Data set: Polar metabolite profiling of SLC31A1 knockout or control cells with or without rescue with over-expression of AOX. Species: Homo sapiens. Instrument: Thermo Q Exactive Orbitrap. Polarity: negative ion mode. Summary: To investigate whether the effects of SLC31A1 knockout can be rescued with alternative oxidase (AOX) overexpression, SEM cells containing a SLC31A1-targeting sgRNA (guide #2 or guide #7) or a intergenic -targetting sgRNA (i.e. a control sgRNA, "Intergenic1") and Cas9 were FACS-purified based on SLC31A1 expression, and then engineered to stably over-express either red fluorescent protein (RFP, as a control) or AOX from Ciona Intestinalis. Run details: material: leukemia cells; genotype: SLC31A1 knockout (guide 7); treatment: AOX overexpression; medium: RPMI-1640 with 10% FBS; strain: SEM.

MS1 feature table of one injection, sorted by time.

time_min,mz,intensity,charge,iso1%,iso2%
7.86,230.067,2.0e5,-,-,-
7.86,441.090,1.9e5,-,-,-
7.86,160.025,1.9e5,-,-,-
7.86,394.009,1.4e5,-,-,-
7.86,391.052,9.0e4,-,-,-
7.86,562.066,8.3e4,-,-,-
7.86,399.070,8.0e4,-,-,-
7.86,395.045,7.6e4,-,-,-
7.88,353.037,1.4e5,-,-,-
7.89,211.002,9.5e5,-,-,-
7.89,354.069,4.1e5,-,-,-
7.89,392.093,1.5e5,-,-,-
7.89,449.007,1.3e5,-,-,-
7.89,343.052,1.3e5,-,-,-
7.89,325.059,1.2e5,-,-,-
7.89,222.981,1.2e5,-,-,-
7.89,370.064,9.5e4,-,-,-
7.91,336.063,1.6e6,-,-,-
7.91,185.010,1.3e6,-,-,-
7.91,196.055,9.1e5,-,-,-
7.91,219.051,8.8e5,-,-,-
7.91,263.058,6.9e5,1,22,-
7.91,487.040,5.0e5,1,9,-
7.91,338.078,4.4e5,-,-,-
7.91,376.051,3.4e5,-,-,-
7.91,249.043,3.4e5,-,-,-
7.91,371.030,2.4e5,-,-,-
7.91,237.062,2.4e5,-,-,-
7.91,293.069,1.8e5,-,-,-
7.91,322.002,1.5e5,-,-,-
7.91,315.050,1.1e5,-,-,-
7.91,264.073,1.0e5,-,-,-
7.93,418.996,2.6e5,1,12,-
7.93,342.022,1.2e5,-,-,-
7.94,321.047,9.6e5,-,-,-
7.94,195.811,4.2e5,-,-,-
7.94,329.063,2.7e5,-,-,-
7.94,73.029,2.1e5,-,-,-
7.94,198.985,1.8e5,-,-,-
7.94,359.084,1.7e5,-,-,-
7.94,417.067,1.4e5,-,-,-
7.94,368.090,1.3e5,-,-,-
7.94,256.047,1.2e5,-,-,-
7.94,227.202,1.1e5,-,-,-
7.96,351.056,1.9e5,-,-,-
7.96,244.023,1.3e5,-,-,-
7.96,71.014,1.5e6,-,-,-
7.96,320.999,1.5e6,-,-,-
7.96,154.015,1.1e6,-,-,-
7.96,316.992,7.8e5,1,10,6
7.96,323.008,6.9e5,1,4,-
7.96,459.045,6.3e5,1,7,-
7.96,295.013,5.1e5,-,-,-
7.96,189.041,4.4e5,-,-,-
7.96,343.035,3.5e5,1,6,-
7.96,431.051,3.5e5,-,-,-
7.96,335.061,2.6e5,-,-,-
7.96,331.089,2.6e5,-,-,-
7.96,192.989,2.4e5,-,-,-
7.96,323.026,2.2e5,-,-,-
7.96,403.556,1.9e5,-,-,-
7.96,325.025,1.8e5,-,-,-
7.96,229.959,1.8e5,-,-,-
7.96,357.068,1.5e5,-,-,-
7.96,260.050,1.5e5,-,-,-
7.96,248.047,1.4e5,-,-,-
7.96,247.027,1.3e5,-,-,-
7.96,534.023,1.2e5,-,-,-
7.99,273.073,4.6e5,1,6,-
7.99,133.014,3.9e5,-,-,-
7.99,228.010,3.7e5,-,-,-
7.99,326.074,3.3e5,-,-,-
7.99,361.078,3.1e5,-,-,-
7.99,164.984,3.0e5,-,-,-
7.99,343.053,2.0e5,-,-,-
7.99,421.079,1.7e5,-,-,-
7.99,377.036,1.6e5,-,-,-
7.99,428.095,1.3e5,-,-,-
7.99,512.042,1.2e5,-,-,-
8.01,317.052,1.6e5,-,-,-
8.01,249.026,1.4e6,-,-,-
8.01,112.988,3.5e5,-,-,-
8.01,197.808,3.5e5,-,-,-
8.01,234.062,2.9e5,-,-,-
8.01,351.094,2.4e5,-,-,-
8.01,331.029,2.1e5,-,-,-
8.01,319.079,1.7e5,-,-,-
8.01,391.002,1.7e5,-,-,-
8.01,247.995,1.4e5,-,-,-
8.01,393.048,1.2e5,-,-,-
8.04,311.063,1.6e6,1,12,-
8.04,152.996,4.2e5,-,-,-
8.04,381.080,2.7e5,-,-,-
8.04,350.976,1.8e5,-,-,-
8.04,292.087,1.7e5,-,-,-
8.04,387.057,1.7e5,-,-,-
8.04,226.039,1.5e5,-,-,-
8.04,325.042,1.4e5,-,-,-
8.04,395.085,1.4e5,-,-,-
8.04,411.050,1.4e5,-,-,-
8.04,227.016,1.3e5,-,-,-
8.04,273.062,1.2e5,-,-,-
8.06,145.060,1.7e6,-,-,-
8.06,149.046,5.9e5,-,-,-
8.06,158.994,4.1e5,-,-,-
8.06,315.058,1.6e5,-,-,-
8.06,258.063,1.5e5,-,-,-
8.06,322.048,1.4e5,-,-,-
8.08,469.031,9.7e4,-,-,-
8.09,365.054,1.4e6,1,13,-
8.09,336.058,1.2e6,-,-,-
8.09,214.997,1.2e6,-,-,-
8.09,226.013,1.1e6,-,-,-
8.09,210.983,6.9e5,-,-,-
8.09,345.028,5.2e5,-,-,-
8.09,371.047,3.6e5,-,-,-
8.09,72.993,3.5e5,-,-,-
8.09,305.016,2.9e5,-,-,-
8.09,263.089,2.7e5,-,-,-
8.09,358.040,2.5e5,-,-,-
8.09,403.062,2.4e5,-,-,-
8.09,380.067,2.3e5,-,-,-
8.09,283.046,2.1e5,-,-,-
8.09,390.078,1.7e5,-,-,-
8.09,283.068,1.4e5,-,-,-
8.09,321.065,1.3e5,-,-,-
8.11,390.037,3.2e5,-,-,-
8.11,85.030,9.6e5,-,-,-
8.11,285.026,5.5e5,-,-,-
8.11,288.041,4.9e5,-,-,-
8.11,172.025,4.7e5,-,-,-
8.11,88.988,4.1e5,-,-,-
8.11,175.044,3.6e5,-,-,-
8.11,86.001,3.1e5,-,-,-
8.11,348.058,3.0e5,-,-,-
8.11,299.022,2.8e5,-,-,-
8.11,379.033,2.7e5,-,-,-
8.11,404.045,2.0e5,-,-,-
8.11,323.079,1.9e5,-,-,-
8.11,405.029,1.6e5,-,-,-
8.11,358.017,1.6e5,-,-,-
8.11,325.079,1.6e5,-,-,-
8.11,284.055,1.6e5,-,-,-
8.11,322.994,1.5e5,-,-,-
8.11,344.032,1.4e5,-,-,-
8.13,586.995,7.4e4,-,-,-
8.14,289.038,1.5e6,1,15,-
8.14,140.983,8.6e5,-,-,-
8.14,206.031,3.6e5,-,-,-
8.14,245.078,1.7e5,-,-,-
8.14,616.087,1.3e5,-,-,-
8.16,391.033,1.6e6,1,20,-
8.16,291.084,1.1e6,-,-,-
8.16,362.041,9.1e5,-,-,-
8.16,373.079,8.3e5,1,20,-
8.16,364.042,5.0e5,-,-,-
8.16,334.059,4.5e5,-,-,-
8.16,192.040,4.4e5,-,-,-
8.16,363.094,3.1e5,-,-,-
8.16,230.067,3.0e5,-,-,-
8.16,395.064,2.1e5,1,7,-
8.16,445.100,1.8e5,-,-,-
8.16,379.070,1.8e5,-,-,-
8.16,290.069,1.7e5,-,-,-
8.16,389.053,1.4e5,-,-,-
8.16,379.978,1.4e5,-,-,-
8.16,287.054,1.3e5,-,-,-
8.16,244.986,1.2e5,-,-,-
8.16,428.097,1.2e5,-,-,-
8.16,275.089,1.1e5,-,-,-
8.16,345.046,1.1e5,-,-,-
8.19,135.025,8.7e5,-,-,-
8.19,100.040,6.2e5,-,-,-
8.19,202.973,1.9e5,-,-,-
8.19,437.105,1.3e5,-,-,-
8.19,309.083,1.1e5,-,-,-
8.19,377.054,9.7e4,-,-,-
8.19,294.055,9.7e4,-,-,-
8.21,235.046,6.1e5,-,-,-
8.21,316.037,9.0e4,-,-,-
8.21,664.121,8.5e4,1,32,-
8.21,317.033,4.6e5,-,-,-
8.21,323.044,4.3e5,1,7,-
8.21,320.063,4.2e5,-,-,-
8.21,351.039,2.9e5,-,-,-
8.21,211.001,2.0e5,-,-,-
8.21,506.982,1.7e5,-,-,-
8.21,302.052,1.6e5,-,-,-
8.21,375.999,1.6e5,-,-,-
8.21,249.042,1.5e5,-,-,-
8.21,563.951,1.4e5,-,-,-
8.21,275.014,1.4e5,-,-,-
8.21,84.009,1.3e5,-,-,-
8.21,381.031,1.1e5,-,-,-
8.21,401.057,1.1e5,-,-,-
8.21,409.044,1.0e5,-,-,-
8.21,305.033,1.0e5,-,-,-
8.21,469.084,9.7e4,-,-,-
8.21,273.043,8.8e4,-,-,-
8.21,441.036,8.5e4,-,-,-
